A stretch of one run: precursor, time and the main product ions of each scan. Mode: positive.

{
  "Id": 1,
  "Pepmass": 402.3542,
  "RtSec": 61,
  "mz_array": [123.102, 123.955, 184.891, 187.091, 190.897, 206.115, 215.922, 217.994, 220.218, 223.128, 226.946, 261.071, 281.253, 283.262, 284.265, 288.923, 311.306, 311.343, 382.857, 397.176, 399.301, 400.338, 400.760, 402.356],
  "intensity_array": [3, 3, 3, 3, 3, 4, 3, 3, 3, 3, 3, 2, 3, 78, 13, 3, 3, 4, 2, 3, 4, 4, 3, 100]
}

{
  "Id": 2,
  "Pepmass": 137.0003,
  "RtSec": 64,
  "mz_array": [90.988, 97.962, 97.994, 99.010, 99.876, 101.007, 106.999, 108.999, 109.983, 110.006, 116.005, 116.967, 117.004, 118.011, 121.044, 123.989, 125.012, 126.009, 132.000],
  "intensity_array": [5, 5, 52, 7, 6, 5, 78, 6, 4, 4, 100, 7, 4, 6, 7, 5, 6, 6, 5]
}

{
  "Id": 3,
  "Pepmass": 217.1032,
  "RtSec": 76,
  "mz_array": [97.994, 98.991, 99.985, 107.000, 109.990, 116.006, 116.915, 120.899, 120.991, 134.962, 137.001, 138.002, 138.998, 141.006, 145.975, 146.007, 147.005, 147.997, 148.977, 159.003, 165.070, 166.025, 176.008, 177.013, 178.003, 178.953, 204.089, 217.105],
  "intensity_array": [13, 9, 7, 27, 7, 26, 11, 9, 8, 6, 100, 23, 8, 9, 8, 62, 21, 9, 7, 7, 7, 8, 18, 10, 8, 9, 8, 14]
}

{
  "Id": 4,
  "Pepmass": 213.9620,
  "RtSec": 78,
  "mz_array": [97.994, 98.993, 99.987, 107.000, 108.000, 108.996, 111.044, 116.006, 116.997, 118.002, 120.993, 123.038, 125.008, 135.054, 136.973, 137.001, 138.003, 146.006, 147.005, 176.008, 177.011, 177.069, 178.002, 180.985, 194.080, 195.948, 196.999, 197.916],
  "intensity_array": [15, 6, 7, 39, 6, 8, 7, 27, 7, 6, 5, 7, 6, 12, 7, 87, 13, 100, 24, 25, 8, 6, 7, 6, 6, 8, 6, 7]
}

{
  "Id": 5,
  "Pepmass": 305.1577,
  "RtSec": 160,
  "mz_array": [109.101, 134.821, 136.974, 138.976, 146.994, 155.002, 166.087, 172.092, 194.116, 199.057, 205.017, 205.884, 217.067, 224.909, 225.001, 226.107, 227.072, 237.188, 238.099, 239.126, 255.036, 261.029, 263.126, 276.024, 277.033, 279.017, 303.145, 305.157],
  "intensity_array": [5, 5, 8, 5, 5, 4, 4, 5, 5, 6, 5, 5, 7, 5, 7, 5, 5, 5, 5, 4, 4, 5, 6, 5, 6, 5, 11, 100]
}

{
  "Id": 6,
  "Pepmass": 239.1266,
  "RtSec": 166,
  "mz_array": [48.071, 105.010, 108.999, 109.074, 121.060, 127.077, 134.978, 137.094, 145.015, 149.196, 152.942, 157.080, 162.974, 176.966, 180.983, 182.050, 183.096, 188.106, 188.994, 193.968, 197.038, 197.063, 198.996, 207.153, 221.114, 223.127, 236.983, 239.125],
  "intensity_array": [8, 9, 8, 9, 7, 8, 8, 7, 8, 8, 7, 8, 100, 9, 30, 9, 8, 8, 8, 7, 7, 8, 12, 10, 8, 7, 10, 94]
}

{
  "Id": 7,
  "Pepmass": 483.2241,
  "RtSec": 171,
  "mz_array": [88.102, 144.101, 201.097, 227.196, 231.106, 231.133, 242.983, 244.092, 265.052, 266.118, 268.102, 281.107, 302.145, 303.182, 307.155, 325.111, 336.131, 337.662, 420.128, 436.081, 444.130, 449.349, 467.055, 474.156, 480.179, 480.682, 481.257, 483.218],
  "intensity_array": [11, 11, 10, 11, 13, 11, 10, 10, 10, 10, 10, 10, 10, 11, 16, 10, 10, 12, 10, 10, 10, 10, 9, 10, 11, 10, 20, 100]
}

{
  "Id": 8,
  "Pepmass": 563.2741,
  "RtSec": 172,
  "mz_array": [73.103, 102.069, 149.094, 161.092, 179.139, 211.135, 225.143, 229.146, 231.094, 245.151, 247.154, 269.173, 299.109, 333.137, 347.158, 349.241, 365.144, 367.249, 368.257, 383.238, 401.209, 469.083, 471.210, 519.488, 531.238, 561.143, 561.182, 561.253],
  "intensity_array": [26, 29, 32, 25, 29, 39, 25, 45, 28, 27, 28, 100, 26, 27, 27, 41, 27, 54, 33, 47, 33, 25, 30, 39, 54, 34, 31, 77]
}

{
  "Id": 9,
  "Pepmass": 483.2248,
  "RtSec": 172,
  "mz_array": [96.084, 97.027, 131.066, 138.029, 152.013, 205.129, 233.165, 257.180, 258.090, 283.156, 284.070, 284.127, 291.130, 297.061, 297.212, 302.139, 314.125, 318.191, 325.197, 337.084, 340.094, 355.062, 356.079, 362.317, 397.137, 481.202, 481.247, 481.405],
  "intensity_array": [67, 79, 63, 70, 62, 70, 59, 60, 70, 60, 59, 68, 69, 68, 68, 100, 81, 60, 73, 64, 88, 62, 62, 64, 63, 95, 75, 73]
}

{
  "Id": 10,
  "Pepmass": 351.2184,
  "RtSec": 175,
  "mz_array": [105.070, 142.122, 159.118, 162.137, 163.116, 174.109, 174.137, 179.950, 186.069, 202.054, 205.060, 209.038, 230.994, 231.087, 250.084, 258.071, 258.109, 261.148, 265.100, 266.018, 275.199, 286.123, 290.163, 331.152, 349.122, 349.152, 349.194, 351.214],
  "intensity_array": [11, 8, 11, 8, 8, 9, 9, 15, 9, 9, 8, 9, 8, 9, 9, 9, 8, 9, 9, 8, 12, 9, 8, 8, 8, 15, 16, 100]
}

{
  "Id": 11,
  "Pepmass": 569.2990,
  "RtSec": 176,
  "mz_array": [137.091, 151.106, 194.129, 237.018, 263.124, 269.174, 282.145, 327.172, 338.126, 339.168, 351.248, 391.197, 397.168, 405.095, 406.109, 407.238, 431.166, 441.211, 531.247, 532.238, 545.475, 553.240, 566.239, 567.066, 567.179, 567.218, 567.277, 569.292],
  "intensity_array": [14, 12, 10, 10, 15, 20, 11, 22, 10, 11, 12, 14, 10, 10, 10, 12, 10, 12, 11, 12, 10, 14, 12, 12, 13, 21, 36, 100]
}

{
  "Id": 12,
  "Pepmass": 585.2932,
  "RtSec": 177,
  "mz_array": [92.037, 107.085, 143.056, 162.155, 185.128, 203.100, 206.085, 212.107, 229.072, 237.157, 249.113, 301.046, 301.156, 313.153, 324.193, 347.150, 382.736, 421.242, 423.194, 425.246, 456.204, 485.191, 493.157, 497.237, 507.166, 520.045, 545.122, 583.272],
  "intensity_array": [21, 36, 21, 22, 21, 20, 20, 33, 23, 23, 20, 20, 20, 20, 32, 22, 19, 25, 26, 23, 28, 23, 26, 19, 27, 23, 19, 100]
}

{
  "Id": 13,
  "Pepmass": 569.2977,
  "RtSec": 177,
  "mz_array": [135.048, 137.068, 149.105, 171.106, 188.118, 197.140, 257.132, 272.049, 272.085, 281.125, 297.171, 299.198, 387.242, 403.095, 407.236, 422.652, 436.197, 438.190, 471.217, 478.173, 490.134, 510.080, 531.242, 532.234, 539.288, 567.219, 567.273, 567.363],
  "intensity_array": [24, 25, 26, 23, 22, 26, 24, 24, 25, 24, 31, 26, 28, 24, 39, 23, 24, 27, 22, 25, 25, 24, 27, 23, 22, 27, 100, 26]
}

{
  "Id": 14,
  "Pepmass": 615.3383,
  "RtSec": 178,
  "mz_array": [109.063, 109.104, 117.092, 145.101, 195.134, 216.070, 221.160, 224.108, 228.229, 240.110, 269.179, 276.095, 349.162, 352.177, 381.186, 465.233, 465.264, 519.237, 567.273, 569.183, 573.231, 583.271, 601.313, 609.176, 612.333, 613.164, 613.306, 615.330],
  "intensity_array": [7, 8, 8, 9, 7, 9, 8, 8, 9, 9, 8, 9, 12, 8, 10, 11, 8, 8, 8, 9, 11, 9, 12, 7, 7, 8, 8, 100]
}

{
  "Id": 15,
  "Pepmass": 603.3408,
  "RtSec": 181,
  "mz_array": [293.207, 310.198, 327.178, 351.219, 372.167, 389.193, 401.203, 404.163, 405.214, 408.246, 419.218, 421.184, 439.263, 441.282, 442.713, 457.202, 503.243, 507.260, 567.278, 568.270, 569.292, 584.292, 600.176, 600.305, 600.386, 601.226, 601.316, 603.334],
  "intensity_array": [3, 2, 4, 2, 2, 3, 3, 3, 2, 2, 2, 2, 3, 3, 3, 4, 2, 3, 5, 2, 4, 2, 3, 15, 2, 3, 79, 100]
}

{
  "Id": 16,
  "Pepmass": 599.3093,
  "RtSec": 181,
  "mz_array": [171.113, 189.107, 229.143, 229.925, 269.175, 287.161, 287.242, 295.157, 297.163, 299.133, 326.207, 327.175, 401.206, 417.205, 418.213, 419.212, 429.751, 445.174, 467.158, 501.229, 502.240, 503.241, 519.479, 528.483, 597.189, 597.259, 597.278, 599.301],
  "intensity_array": [12, 9, 9, 8, 14, 8, 8, 8, 10, 8, 8, 10, 10, 14, 14, 12, 9, 9, 8, 18, 8, 10, 9, 13, 11, 10, 9, 100]
}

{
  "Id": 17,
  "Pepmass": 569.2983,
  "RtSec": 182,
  "mz_array": [135.051, 164.145, 179.142, 181.017, 191.077, 203.052, 221.119, 231.109, 233.128, 290.146, 294.163, 295.142, 339.177, 367.186, 382.168, 407.258, 427.090, 442.094, 471.222, 472.223, 496.233, 527.537, 536.280, 545.478, 566.256, 567.278, 567.751, 569.293],
  "intensity_array": [3, 3, 3, 3, 3, 3, 3, 3, 3, 3, 3, 3, 3, 4, 3, 3, 3, 3, 9, 3, 3, 3, 3, 4, 3, 14, 3, 100]
}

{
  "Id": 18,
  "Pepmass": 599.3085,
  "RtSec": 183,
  "mz_array": [121.065, 176.113, 185.047, 203.091, 229.147, 264.997, 269.177, 270.179, 273.180, 305.217, 321.208, 327.178, 331.090, 339.218, 371.194, 401.206, 439.269, 445.183, 501.228, 502.227, 503.239, 556.248, 565.255, 567.276, 596.236, 596.298, 597.286, 597.321],
  "intensity_array": [30, 20, 31, 23, 20, 22, 29, 20, 27, 22, 31, 25, 29, 23, 29, 21, 21, 20, 100, 29, 23, 21, 23, 42, 28, 25, 77, 27]
}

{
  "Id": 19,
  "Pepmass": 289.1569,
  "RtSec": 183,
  "mz_array": [109.060, 134.068, 134.979, 139.004, 145.099, 146.037, 149.098, 162.054, 168.108, 171.077, 185.056, 192.027, 193.118, 209.113, 214.106, 215.106, 217.104, 229.138, 242.081, 244.104, 244.128, 250.098, 257.130, 262.134, 272.128, 273.216, 286.087, 289.154],
  "intensity_array": [10, 10, 10, 9, 23, 12, 16, 9, 18, 11, 11, 10, 12, 23, 15, 10, 12, 11, 9, 20, 14, 10, 12, 11, 14, 10, 9, 100]
}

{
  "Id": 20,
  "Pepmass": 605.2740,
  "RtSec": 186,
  "mz_array": [151.109, 199.129, 257.173, 299.182, 337.157, 349.199, 395.240, 405.223, 429.167, 455.195, 457.201, 470.251, 471.224, 549.270, 550.254, 551.271, 558.274, 567.275, 568.280, 569.291, 570.297, 571.304, 597.815, 602.225, 602.320, 603.252, 603.333, 605.266],
  "intensity_array": [3, 4, 4, 3, 4, 3, 4, 7, 6, 3, 13, 3, 6, 4, 3, 4, 4, 14, 6, 21, 6, 6, 3, 3, 16, 97, 34, 100]
}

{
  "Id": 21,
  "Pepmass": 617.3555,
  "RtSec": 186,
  "mz_array": [172.075, 181.091, 241.082, 243.120, 251.131, 273.106, 273.179, 289.120, 289.155, 295.003, 302.110, 307.160, 337.106, 403.064, 405.184, 429.206, 439.670, 446.191, 477.090, 586.272, 599.353, 601.359, 614.225, 614.280, 615.249, 615.329, 615.750, 617.348],
  "intensity_array": [9, 9, 11, 9, 9, 11, 11, 9, 9, 10, 10, 9, 12, 10, 9, 16, 12, 11, 11, 13, 14, 11, 15, 10, 15, 54, 12, 100]
}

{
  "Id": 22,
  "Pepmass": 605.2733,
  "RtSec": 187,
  "mz_array": [128.054, 203.054, 257.173, 260.918, 273.184, 349.242, 350.238, 375.151, 387.166, 404.171, 406.225, 407.230, 429.164, 457.204, 458.210, 471.222, 472.221, 551.284, 567.278, 568.278, 569.292, 570.298, 571.316, 573.223, 602.267, 602.322, 603.254, 603.332],
  "intensity_array": [3, 3, 4, 3, 5, 6, 4, 3, 3, 4, 4, 3, 10, 12, 3, 6, 4, 5, 26, 7, 27, 10, 3, 4, 3, 15, 100, 18]
}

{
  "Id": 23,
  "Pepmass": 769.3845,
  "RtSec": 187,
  "mz_array": [135.080, 165.117, 173.089, 177.100, 188.070, 202.085, 278.138, 279.135, 307.136, 318.146, 320.125, 336.152, 393.230, 396.250, 397.184, 409.207, 434.154, 451.181, 452.185, 465.210, 466.193, 483.226, 511.211, 614.284, 732.109, 751.358, 752.348, 769.373],
  "intensity_array": [8, 7, 9, 15, 9, 8, 8, 13, 8, 9, 16, 27, 8, 7, 8, 9, 11, 48, 9, 7, 12, 9, 8, 16, 7, 7, 7, 100]
}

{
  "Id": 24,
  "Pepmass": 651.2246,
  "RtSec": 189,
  "mz_array": [179.070, 227.094, 245.094, 305.137, 326.123, 359.135, 389.239, 407.238, 445.203, 457.203, 458.206, 471.215, 473.226, 487.183, 531.282, 549.290, 551.278, 567.275, 568.284, 569.292, 570.299, 571.295, 630.301, 647.196, 648.147, 649.211, 649.282, 651.216],
  "intensity_array": [7, 7, 7, 7, 6, 7, 7, 9, 8, 45, 27, 9, 12, 11, 9, 9, 11, 15, 11, 100, 38, 19, 11, 8, 7, 95, 23, 85]
}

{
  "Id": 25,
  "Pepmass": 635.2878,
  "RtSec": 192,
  "mz_array": [292.133, 293.171, 311.110, 315.138, 336.113, 362.132, 365.229, 379.202, 389.685, 447.226, 477.146, 481.067, 487.213, 515.170, 537.207, 538.213, 539.200, 558.754, 567.273, 571.323, 577.287, 599.305, 600.303, 601.313, 615.317, 633.224, 633.285, 635.280],
  "intensity_array": [12, 11, 10, 10, 10, 10, 13, 10, 11, 11, 10, 10, 13, 10, 35, 17, 32, 10, 14, 11, 12, 43, 12, 14, 16, 15, 28, 100]
}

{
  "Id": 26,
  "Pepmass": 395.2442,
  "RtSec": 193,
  "mz_array": [74.964, 135.123, 137.096, 151.873, 165.061, 167.064, 192.146, 224.076, 225.081, 250.160, 252.115, 253.143, 271.154, 285.172, 289.110, 294.679, 299.090, 327.195, 329.127, 351.280, 359.301, 365.234, 375.175, 377.197, 379.667, 393.185, 393.225, 395.241],
  "intensity_array": [8, 8, 14, 10, 7, 14, 7, 7, 11, 7, 8, 7, 7, 11, 9, 8, 7, 7, 8, 8, 9, 12, 8, 7, 9, 12, 37, 100]
}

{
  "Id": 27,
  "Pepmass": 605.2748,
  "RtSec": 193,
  "mz_array": [146.105, 156.046, 201.173, 231.085, 257.139, 274.190, 323.140, 335.180, 349.154, 384.666, 387.212, 457.205, 458.204, 471.219, 505.176, 541.303, 551.239, 551.278, 553.281, 569.292, 570.297, 571.306, 572.310, 576.279, 585.540, 598.292, 602.324, 603.255],
  "intensity_array": [12, 13, 13, 12, 12, 12, 13, 14, 19, 12, 17, 47, 13, 12, 17, 16, 13, 21, 13, 100, 55, 77, 29, 12, 15, 12, 22, 53]
}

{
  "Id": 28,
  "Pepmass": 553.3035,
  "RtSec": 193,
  "mz_array": [135.118, 137.098, 145.102, 149.020, 159.000, 186.074, 187.052, 209.159, 223.138, 245.085, 259.201, 275.078, 292.119, 299.112, 309.194, 343.847, 370.258, 373.147, 380.157, 393.177, 431.687, 482.739, 487.596, 488.361, 507.230, 535.248, 551.283, 553.296],
  "intensity_array": [5, 5, 6, 6, 5, 6, 5, 6, 5, 7, 6, 7, 6, 5, 6, 5, 8, 10, 6, 6, 5, 6, 5, 5, 5, 5, 8, 100]
}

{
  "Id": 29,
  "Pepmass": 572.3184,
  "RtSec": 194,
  "mz_array": [127.042, 139.060, 139.119, 159.078, 203.997, 206.054, 207.058, 227.091, 240.135, 243.135, 254.088, 298.211, 352.065, 365.236, 370.943, 378.652, 395.187, 409.253, 415.272, 457.202, 471.219, 501.705, 527.299, 529.225, 552.132, 569.286, 570.295, 572.314],
  "intensity_array": [11, 13, 12, 12, 10, 12, 10, 12, 11, 10, 12, 11, 10, 19, 10, 10, 14, 35, 10, 19, 24, 11, 14, 10, 10, 100, 25, 72]
}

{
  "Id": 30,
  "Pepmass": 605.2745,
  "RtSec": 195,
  "mz_array": [152.079, 231.088, 231.139, 235.119, 259.074, 335.183, 365.225, 395.220, 407.233, 441.252, 457.202, 458.199, 501.160, 551.288, 553.287, 556.212, 562.212, 567.266, 568.267, 569.291, 570.294, 571.311, 572.308, 585.343, 602.321, 603.252, 603.304, 605.267],
  "intensity_array": [8, 12, 7, 6, 10, 8, 12, 7, 7, 8, 30, 10, 7, 9, 9, 7, 7, 16, 9, 69, 29, 29, 14, 8, 12, 12, 19, 100]
}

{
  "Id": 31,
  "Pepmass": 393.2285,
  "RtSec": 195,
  "mz_array": [60.930, 73.951, 145.031, 149.034, 150.903, 155.104, 160.038, 163.080, 198.215, 199.084, 218.178, 229.151, 251.162, 258.138, 259.169, 263.095, 264.168, 316.153, 318.141, 328.095, 331.193, 332.272, 335.118, 337.132, 345.159, 351.221, 377.166, 391.161],
  "intensity_array": [38, 33, 30, 34, 30, 31, 35, 35, 32, 30, 30, 33, 30, 30, 100, 31, 34, 34, 33, 36, 31, 35, 39, 31, 33, 33, 36, 30]
}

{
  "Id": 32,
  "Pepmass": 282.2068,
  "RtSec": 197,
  "mz_array": [95.932, 98.977, 103.000, 112.990, 135.118, 136.972, 141.130, 158.991, 160.981, 187.150, 190.042, 193.071, 199.022, 203.104, 205.078, 205.135, 206.163, 207.095, 220.149, 222.126, 235.168, 237.088, 243.106, 264.164, 267.054, 279.221, 280.168, 282.206],
  "intensity_array": [10, 8, 10, 8, 9, 10, 9, 9, 12, 8, 8, 9, 9, 66, 8, 21, 8, 8, 9, 9, 9, 10, 9, 11, 10, 8, 9, 100]
}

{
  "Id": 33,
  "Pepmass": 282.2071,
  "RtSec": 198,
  "mz_array": [53.025, 107.087, 109.102, 110.979, 131.077, 136.045, 141.073, 163.149, 175.114, 176.079, 177.009, 187.031, 193.122, 201.989, 203.102, 203.136, 203.806, 206.162, 210.961, 211.100, 212.992, 217.145, 234.104, 242.088, 255.189, 263.121, 280.196, 282.204],
  "intensity_array": [10, 7, 7, 7, 8, 8, 7, 7, 8, 8, 13, 8, 7, 10, 55, 9, 7, 7, 9, 7, 8, 7, 11, 7, 8, 7, 10, 100]
}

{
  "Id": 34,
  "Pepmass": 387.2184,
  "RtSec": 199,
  "mz_array": [137.093, 151.060, 175.143, 177.023, 179.105, 190.091, 194.087, 201.150, 204.070, 205.124, 230.154, 240.042, 247.148, 249.081, 292.133, 293.210, 295.224, 323.185, 324.128, 350.199, 351.259, 353.104, 357.222, 367.245, 368.254, 382.180, 385.169, 385.202],
  "intensity_array": [27, 25, 29, 29, 29, 27, 25, 27, 29, 51, 28, 28, 27, 27, 28, 65, 29, 28, 26, 26, 25, 44, 29, 34, 43, 27, 100, 41]
}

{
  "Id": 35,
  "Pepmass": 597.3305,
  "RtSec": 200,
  "mz_array": [95.053, 133.102, 170.934, 178.134, 193.165, 231.091, 243.076, 339.178, 366.164, 367.247, 383.161, 387.160, 389.241, 403.299, 420.099, 423.147, 428.135, 439.264, 445.199, 498.270, 501.293, 520.486, 545.633, 545.965, 554.768, 569.290, 584.072, 595.309],
  "intensity_array": [49, 53, 49, 48, 44, 74, 44, 44, 50, 55, 47, 44, 50, 57, 48, 81, 48, 100, 56, 44, 45, 44, 56, 51, 45, 70, 48, 81]
}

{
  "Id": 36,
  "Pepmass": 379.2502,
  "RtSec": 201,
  "mz_array": [127.078, 157.106, 165.089, 169.102, 185.115, 219.105, 233.113, 243.135, 252.122, 275.034, 281.103, 291.198, 292.102, 295.116, 305.068, 307.188, 314.055, 319.235, 320.150, 324.169, 331.181, 335.149, 345.170, 353.152, 358.133, 361.155, 377.220, 377.225],
  "intensity_array": [21, 21, 22, 21, 40, 21, 24, 23, 20, 20, 24, 44, 24, 20, 22, 20, 22, 22, 21, 22, 23, 19, 19, 29, 25, 19, 88, 100]
}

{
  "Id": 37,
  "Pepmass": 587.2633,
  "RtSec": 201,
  "mz_array": [127.114, 151.075, 266.050, 277.180, 287.129, 297.102, 307.099, 315.068, 333.201, 352.230, 354.260, 358.227, 361.730, 365.159, 414.273, 414.797, 432.250, 504.177, 530.393, 540.255, 551.281, 552.283, 552.352, 566.279, 585.272, 585.310, 585.346, 587.257],
  "intensity_array": [12, 10, 11, 12, 13, 11, 10, 10, 11, 14, 13, 11, 10, 15, 17, 10, 10, 10, 12, 11, 83, 25, 10, 10, 18, 18, 20, 100]
}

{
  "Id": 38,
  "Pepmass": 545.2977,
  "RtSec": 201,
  "mz_array": [93.076, 145.067, 165.130, 167.033, 178.107, 191.105, 193.124, 201.035, 206.128, 209.124, 211.133, 259.079, 275.197, 285.168, 286.174, 292.936, 293.207, 326.105, 345.120, 367.249, 368.255, 429.208, 433.471, 443.189, 480.708, 507.556, 529.311, 545.290],
  "intensity_array": [11, 12, 13, 11, 12, 17, 12, 28, 11, 11, 12, 17, 16, 62, 22, 12, 13, 11, 14, 26, 21, 18, 12, 37, 12, 11, 15, 100]
}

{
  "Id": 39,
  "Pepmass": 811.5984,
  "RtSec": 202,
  "mz_array": [111.065, 225.110, 231.139, 245.105, 284.131, 287.202, 327.663, 330.171, 364.282, 366.233, 367.018, 387.156, 391.148, 411.214, 411.271, 421.307, 431.134, 434.056, 434.142, 455.244, 465.264, 569.282, 571.246, 670.718, 703.699, 731.970, 809.577, 811.591],
  "intensity_array": [3, 3, 3, 3, 4, 3, 3, 3, 3, 4, 3, 3, 3, 3, 3, 3, 3, 3, 3, 3, 3, 4, 3, 4, 3, 3, 5, 100]
}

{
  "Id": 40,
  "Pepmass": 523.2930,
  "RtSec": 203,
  "mz_array": [124.121, 142.949, 173.108, 185.039, 250.094, 259.134, 273.081, 277.078, 283.189, 301.150, 308.092, 311.127, 325.229, 327.310, 357.158, 361.236, 365.232, 387.262, 414.286, 441.245, 445.081, 447.171, 482.171, 495.719, 498.496, 505.271, 507.494, 523.288],
  "intensity_array": [10, 11, 10, 10, 11, 11, 11, 10, 16, 10, 10, 11, 10, 10, 10, 10, 10, 10, 26, 12, 10, 10, 10, 10, 22, 16, 14, 100]
}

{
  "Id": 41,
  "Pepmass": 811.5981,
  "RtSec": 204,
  "mz_array": [120.082, 160.006, 167.054, 203.074, 225.018, 233.162, 241.106, 262.144, 281.150, 292.126, 305.047, 319.168, 325.168, 329.117, 345.170, 359.132, 393.651, 395.406, 417.217, 423.098, 569.300, 655.433, 682.156, 695.468, 807.376, 807.568, 809.568, 811.590],
  "intensity_array": [1, 1, 1, 1, 1, 1, 1, 2, 1, 1, 2, 1, 1, 1, 1, 1, 1, 3, 2, 1, 2, 2, 1, 1, 2, 1, 4, 100]
}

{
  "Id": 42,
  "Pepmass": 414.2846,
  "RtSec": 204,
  "mz_array": [93.067, 149.059, 198.206, 219.020, 249.220, 252.157, 270.245, 303.171, 314.217, 318.217, 327.210, 347.267, 347.752, 352.294, 368.247, 374.282, 375.118, 377.221, 378.252, 383.204, 395.359, 396.272, 399.286, 404.690, 405.278, 405.775, 411.238, 414.281],
  "intensity_array": [11, 11, 19, 11, 11, 12, 19, 12, 11, 12, 12, 13, 13, 11, 19, 12, 12, 13, 11, 17, 12, 21, 11, 14, 29, 29, 22, 100]
}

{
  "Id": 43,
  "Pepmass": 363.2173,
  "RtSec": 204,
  "mz_array": [109.100, 112.988, 123.117, 125.092, 134.982, 137.054, 143.106, 147.081, 148.045, 151.158, 160.966, 163.111, 171.103, 201.112, 221.119, 230.979, 237.154, 269.112, 277.135, 291.193, 311.185, 319.136, 324.673, 341.104, 347.147, 347.221, 361.199, 363.212],
  "intensity_array": [5, 5, 7, 8, 5, 4, 4, 6, 5, 5, 4, 7, 6, 10, 5, 4, 6, 5, 12, 5, 4, 6, 5, 4, 5, 6, 7, 100]
}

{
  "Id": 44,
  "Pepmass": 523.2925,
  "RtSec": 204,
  "mz_array": [106.081, 119.086, 131.087, 154.081, 156.041, 159.113, 164.926, 221.116, 223.216, 242.082, 246.114, 275.133, 284.135, 325.242, 361.226, 365.230, 368.048, 403.180, 406.166, 412.200, 414.781, 443.170, 446.196, 507.498, 516.499, 520.293, 521.274, 523.288],
  "intensity_array": [15, 11, 10, 15, 10, 11, 11, 11, 11, 10, 11, 10, 11, 15, 11, 13, 10, 12, 12, 11, 20, 10, 12, 10, 11, 14, 11, 100]
}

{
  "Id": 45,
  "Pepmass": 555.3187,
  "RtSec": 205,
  "mz_array": [90.975, 128.065, 137.108, 139.034, 159.114, 185.136, 203.052, 207.981, 211.089, 220.067, 243.089, 285.132, 297.207, 341.119, 341.196, 347.220, 360.151, 379.253, 395.205, 397.181, 402.972, 414.291, 528.998, 537.295, 552.282, 553.293, 553.357, 555.311],
  "intensity_array": [6, 6, 7, 6, 6, 6, 8, 6, 7, 7, 6, 6, 6, 6, 6, 8, 6, 6, 7, 6, 6, 6, 6, 10, 10, 36, 9, 100]
}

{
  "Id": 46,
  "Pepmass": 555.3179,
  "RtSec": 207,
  "mz_array": [139.013, 185.044, 187.153, 262.080, 283.153, 297.125, 303.118, 332.156, 348.146, 363.167, 373.147, 381.154, 381.205, 393.253, 414.286, 434.766, 436.107, 479.244, 493.160, 499.255, 537.293, 537.516, 544.171, 550.236, 552.280, 552.348, 553.297, 555.313],
  "intensity_array": [5, 6, 6, 8, 6, 6, 7, 5, 6, 6, 7, 6, 6, 6, 7, 6, 5, 5, 5, 6, 7, 6, 6, 5, 14, 5, 71, 100]
}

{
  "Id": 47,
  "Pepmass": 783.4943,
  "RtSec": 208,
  "mz_array": [116.054, 117.073, 163.056, 163.147, 205.158, 207.173, 272.127, 283.250, 301.212, 325.155, 329.169, 343.258, 350.235, 368.308, 379.245, 386.773, 399.227, 401.225, 421.185, 426.335, 427.124, 427.222, 585.705, 665.195, 701.374, 753.584, 771.590, 783.488],
  "intensity_array": [7, 6, 6, 11, 6, 6, 7, 7, 10, 6, 9, 7, 7, 6, 12, 7, 7, 10, 6, 6, 7, 7, 7, 7, 8, 8, 8, 100]
}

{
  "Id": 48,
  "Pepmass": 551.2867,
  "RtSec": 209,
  "mz_array": [117.038, 131.000, 192.108, 211.138, 226.064, 233.028, 235.209, 249.061, 259.075, 262.228, 286.205, 309.201, 327.102, 377.237, 391.251, 404.156, 412.172, 432.789, 471.470, 476.196, 497.223, 503.111, 517.753, 528.997, 535.350, 538.514, 548.301, 551.283],
  "intensity_array": [10, 11, 10, 11, 11, 11, 10, 10, 10, 12, 12, 16, 10, 10, 10, 12, 13, 12, 10, 10, 13, 12, 10, 13, 10, 10, 10, 100]
}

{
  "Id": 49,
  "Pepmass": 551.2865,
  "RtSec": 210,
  "mz_array": [115.956, 127.980, 150.137, 222.135, 235.215, 247.189, 279.132, 297.058, 305.058, 314.091, 351.254, 353.273, 354.288, 359.302, 369.265, 391.094, 391.256, 407.195, 413.237, 417.152, 444.131, 472.201, 484.079, 487.395, 549.216, 549.262, 549.296, 551.281],
  "intensity_array": [9, 5, 5, 5, 5, 5, 7, 5, 6, 6, 9, 6, 8, 5, 5, 5, 10, 5, 5, 6, 5, 7, 6, 5, 7, 9, 10, 100]
}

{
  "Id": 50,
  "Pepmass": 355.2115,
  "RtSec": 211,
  "mz_array": [95.089, 105.079, 123.077, 135.122, 137.133, 145.101, 211.131, 222.082, 261.222, 262.220, 266.119, 267.159, 275.201, 276.148, 277.138, 279.069, 279.136, 279.196, 293.056, 293.204, 300.094, 318.181, 328.082, 353.142, 353.192, 353.227, 353.265, 355.209],
  "intensity_array": [3, 3, 3, 5, 2, 3, 4, 3, 17, 6, 3, 3, 4, 3, 4, 3, 2, 3, 3, 3, 3, 3, 3, 4, 5, 11, 8, 100]
}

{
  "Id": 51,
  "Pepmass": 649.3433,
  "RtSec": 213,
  "mz_array": [182.996, 238.123, 281.047, 309.341, 320.036, 327.095, 337.158, 344.099, 347.088, 354.056, 365.362, 377.160, 389.211, 421.135, 434.165, 449.215, 457.218, 467.680, 487.284, 488.271, 493.189, 493.242, 572.303, 619.822, 621.825, 646.828, 647.289, 649.338],
  "intensity_array": [8, 10, 8, 8, 8, 11, 7, 8, 7, 9, 7, 8, 8, 11, 8, 9, 8, 7, 20, 9, 8, 11, 8, 9, 7, 9, 14, 100]
}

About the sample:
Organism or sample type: Cyanobacteria
Mass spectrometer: maXis
Preparation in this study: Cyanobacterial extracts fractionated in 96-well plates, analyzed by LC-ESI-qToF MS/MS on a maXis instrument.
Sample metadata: method: LC-ESI-qToF MS/MS, maXis
Study: Cyanobacteria
Accession: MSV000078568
